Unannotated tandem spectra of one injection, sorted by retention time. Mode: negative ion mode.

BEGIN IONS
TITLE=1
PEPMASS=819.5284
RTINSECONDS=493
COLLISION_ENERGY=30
819.535 100
277.216 24
578.852 9
END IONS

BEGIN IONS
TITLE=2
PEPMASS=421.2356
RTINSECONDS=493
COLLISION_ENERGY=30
185.018 100
END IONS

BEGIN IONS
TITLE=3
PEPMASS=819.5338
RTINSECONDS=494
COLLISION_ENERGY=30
819.533 100
595.534 4
END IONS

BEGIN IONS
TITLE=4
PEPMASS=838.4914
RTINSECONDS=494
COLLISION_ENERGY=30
838.488 100
END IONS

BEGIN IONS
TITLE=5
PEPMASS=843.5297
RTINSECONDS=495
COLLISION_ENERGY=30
843.537 100
END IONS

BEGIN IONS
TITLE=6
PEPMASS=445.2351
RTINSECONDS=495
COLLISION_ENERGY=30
277.217 100
END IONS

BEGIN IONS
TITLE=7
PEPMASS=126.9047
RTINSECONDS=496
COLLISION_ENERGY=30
126.905 100
END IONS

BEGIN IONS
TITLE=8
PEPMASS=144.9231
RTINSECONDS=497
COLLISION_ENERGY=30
100.933 100
END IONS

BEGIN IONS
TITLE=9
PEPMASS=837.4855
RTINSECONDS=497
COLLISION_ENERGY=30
837.484 100
372.756 2
END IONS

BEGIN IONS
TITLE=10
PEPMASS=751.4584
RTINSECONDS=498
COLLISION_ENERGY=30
277.218 100
255.234 59
683.466 47
683.918 21
277.288 18
END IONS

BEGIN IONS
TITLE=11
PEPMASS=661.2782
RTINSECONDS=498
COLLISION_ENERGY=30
171.005 100
152.995 91
433.237 71
661.279 51
END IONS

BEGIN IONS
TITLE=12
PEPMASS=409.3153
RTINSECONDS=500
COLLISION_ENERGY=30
409.313 100
347.334 17
180.741 13
END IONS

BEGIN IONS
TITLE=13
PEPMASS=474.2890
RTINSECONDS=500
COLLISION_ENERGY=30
474.286 100
END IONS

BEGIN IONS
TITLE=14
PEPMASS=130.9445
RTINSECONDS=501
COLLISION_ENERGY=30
100.934 100
END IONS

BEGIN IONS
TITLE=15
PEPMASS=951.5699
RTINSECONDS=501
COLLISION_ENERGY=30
951.567 100
END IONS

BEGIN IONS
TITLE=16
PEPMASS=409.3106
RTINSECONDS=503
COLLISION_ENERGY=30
409.311 100
335.241 16
END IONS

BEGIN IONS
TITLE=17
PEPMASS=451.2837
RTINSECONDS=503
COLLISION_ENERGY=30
283.266 100
END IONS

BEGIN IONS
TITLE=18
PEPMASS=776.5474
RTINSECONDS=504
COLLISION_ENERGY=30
740.571 100
END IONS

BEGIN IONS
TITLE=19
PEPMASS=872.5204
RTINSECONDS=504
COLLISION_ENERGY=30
130.944 100
100.933 28
END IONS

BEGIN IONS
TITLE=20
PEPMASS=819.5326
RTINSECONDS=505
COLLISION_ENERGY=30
819.531 100
715.923 4
END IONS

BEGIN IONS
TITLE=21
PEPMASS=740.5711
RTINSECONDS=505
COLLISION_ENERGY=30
740.570 100
560.503 94
END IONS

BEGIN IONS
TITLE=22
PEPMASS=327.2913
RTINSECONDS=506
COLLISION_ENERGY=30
281.285 100
END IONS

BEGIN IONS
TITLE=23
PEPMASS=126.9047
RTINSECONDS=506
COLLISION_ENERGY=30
126.904 100
END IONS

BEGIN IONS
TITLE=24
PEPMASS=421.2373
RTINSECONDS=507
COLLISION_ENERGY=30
185.021 100
END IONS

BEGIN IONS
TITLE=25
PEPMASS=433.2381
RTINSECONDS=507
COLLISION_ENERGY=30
152.997 100
END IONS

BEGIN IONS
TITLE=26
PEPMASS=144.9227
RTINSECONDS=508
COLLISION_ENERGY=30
100.934 100
END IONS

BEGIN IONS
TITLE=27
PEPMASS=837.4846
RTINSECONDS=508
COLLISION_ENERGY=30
837.484 100
END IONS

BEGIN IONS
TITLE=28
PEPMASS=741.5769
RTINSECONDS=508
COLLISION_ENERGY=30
561.508 100
END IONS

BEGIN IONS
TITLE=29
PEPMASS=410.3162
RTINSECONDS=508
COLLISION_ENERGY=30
410.315 100
END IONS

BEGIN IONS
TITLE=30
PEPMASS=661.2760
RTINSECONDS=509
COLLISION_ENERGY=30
171.006 100
152.995 50
END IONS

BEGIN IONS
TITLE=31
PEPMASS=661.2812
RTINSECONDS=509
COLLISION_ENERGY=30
152.995 100
171.007 62
433.239 55
END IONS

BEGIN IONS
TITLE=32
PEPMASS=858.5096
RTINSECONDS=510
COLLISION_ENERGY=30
116.929 100
END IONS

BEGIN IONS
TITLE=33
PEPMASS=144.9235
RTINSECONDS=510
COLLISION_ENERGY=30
100.933 100
END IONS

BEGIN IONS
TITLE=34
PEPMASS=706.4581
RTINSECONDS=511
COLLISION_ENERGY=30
277.217 100
278.220 56
275.203 19
563.106 8
END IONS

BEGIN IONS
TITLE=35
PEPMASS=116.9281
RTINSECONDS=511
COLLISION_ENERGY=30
100.927 100
END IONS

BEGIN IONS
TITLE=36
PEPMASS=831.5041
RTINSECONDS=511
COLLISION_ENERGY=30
831.503 100
384.203 9
END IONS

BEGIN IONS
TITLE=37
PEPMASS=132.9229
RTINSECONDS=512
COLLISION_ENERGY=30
100.933 100
115.919 76
END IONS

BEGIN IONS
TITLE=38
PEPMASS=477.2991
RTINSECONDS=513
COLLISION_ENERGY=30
309.281 100
END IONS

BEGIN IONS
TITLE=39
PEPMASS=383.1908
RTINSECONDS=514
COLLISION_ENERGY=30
116.928 100
383.188 26
116.737 23
END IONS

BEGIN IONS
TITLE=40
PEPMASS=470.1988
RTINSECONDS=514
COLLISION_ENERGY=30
381.210 100
157.932 52
337.226 39
END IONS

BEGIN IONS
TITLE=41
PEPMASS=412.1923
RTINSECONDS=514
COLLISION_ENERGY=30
283.266 100
END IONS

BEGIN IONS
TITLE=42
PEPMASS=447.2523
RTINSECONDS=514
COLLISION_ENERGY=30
279.234 100
END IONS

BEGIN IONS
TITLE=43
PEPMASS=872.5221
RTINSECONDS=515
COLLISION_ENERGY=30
130.944 100
100.933 48
END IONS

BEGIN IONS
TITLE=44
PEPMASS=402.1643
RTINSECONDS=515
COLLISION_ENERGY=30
366.185 100
118.900 83
103.913 48
END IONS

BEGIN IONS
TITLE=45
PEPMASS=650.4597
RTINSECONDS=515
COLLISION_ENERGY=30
650.461 100
366.187 89
316.291 14
283.264 13
218.207 8
END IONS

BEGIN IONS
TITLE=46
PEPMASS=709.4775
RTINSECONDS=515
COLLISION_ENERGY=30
279.235 100
709.467 25
309.293 17
END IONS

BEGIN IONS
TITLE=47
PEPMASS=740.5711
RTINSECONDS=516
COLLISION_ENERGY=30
560.503 100
740.567 91
END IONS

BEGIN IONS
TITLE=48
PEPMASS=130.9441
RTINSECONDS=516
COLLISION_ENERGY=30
100.934 100
END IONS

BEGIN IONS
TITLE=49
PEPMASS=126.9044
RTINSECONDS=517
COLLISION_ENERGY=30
126.904 100
END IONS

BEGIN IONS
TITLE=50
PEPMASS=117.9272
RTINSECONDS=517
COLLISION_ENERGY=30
100.927 100
END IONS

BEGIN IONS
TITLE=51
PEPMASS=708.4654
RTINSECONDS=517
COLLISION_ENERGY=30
708.466 100
652.468 76
663.481 57
277.221 54
528.347 33
500.211 29
END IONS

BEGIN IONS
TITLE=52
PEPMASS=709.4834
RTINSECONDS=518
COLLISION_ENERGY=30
279.233 100
END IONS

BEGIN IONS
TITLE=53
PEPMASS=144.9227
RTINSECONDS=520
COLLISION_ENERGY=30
100.934 100
END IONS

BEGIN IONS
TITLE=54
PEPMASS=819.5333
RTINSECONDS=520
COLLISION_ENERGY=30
819.531 100
END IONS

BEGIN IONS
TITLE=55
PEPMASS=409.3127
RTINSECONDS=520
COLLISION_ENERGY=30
409.312 100
208.277 7
END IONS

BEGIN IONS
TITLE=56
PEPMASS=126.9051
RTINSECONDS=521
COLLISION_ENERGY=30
126.904 100
END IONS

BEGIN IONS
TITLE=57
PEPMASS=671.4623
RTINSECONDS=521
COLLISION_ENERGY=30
255.233 100
END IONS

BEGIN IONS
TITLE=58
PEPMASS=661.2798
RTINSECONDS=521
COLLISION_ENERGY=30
152.997 100
171.006 54
END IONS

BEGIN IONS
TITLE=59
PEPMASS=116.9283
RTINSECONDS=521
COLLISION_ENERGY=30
100.926 100
END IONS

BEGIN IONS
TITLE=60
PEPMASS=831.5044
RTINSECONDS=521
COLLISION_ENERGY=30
831.503 100
END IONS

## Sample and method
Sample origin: Ipomoea batatas
Mass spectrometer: Shimadzu LCMS-9030
Study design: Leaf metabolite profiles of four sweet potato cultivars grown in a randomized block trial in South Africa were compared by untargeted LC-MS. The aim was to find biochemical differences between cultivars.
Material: leaves
Extract: 80% methanol
Strain: Atacama
Method: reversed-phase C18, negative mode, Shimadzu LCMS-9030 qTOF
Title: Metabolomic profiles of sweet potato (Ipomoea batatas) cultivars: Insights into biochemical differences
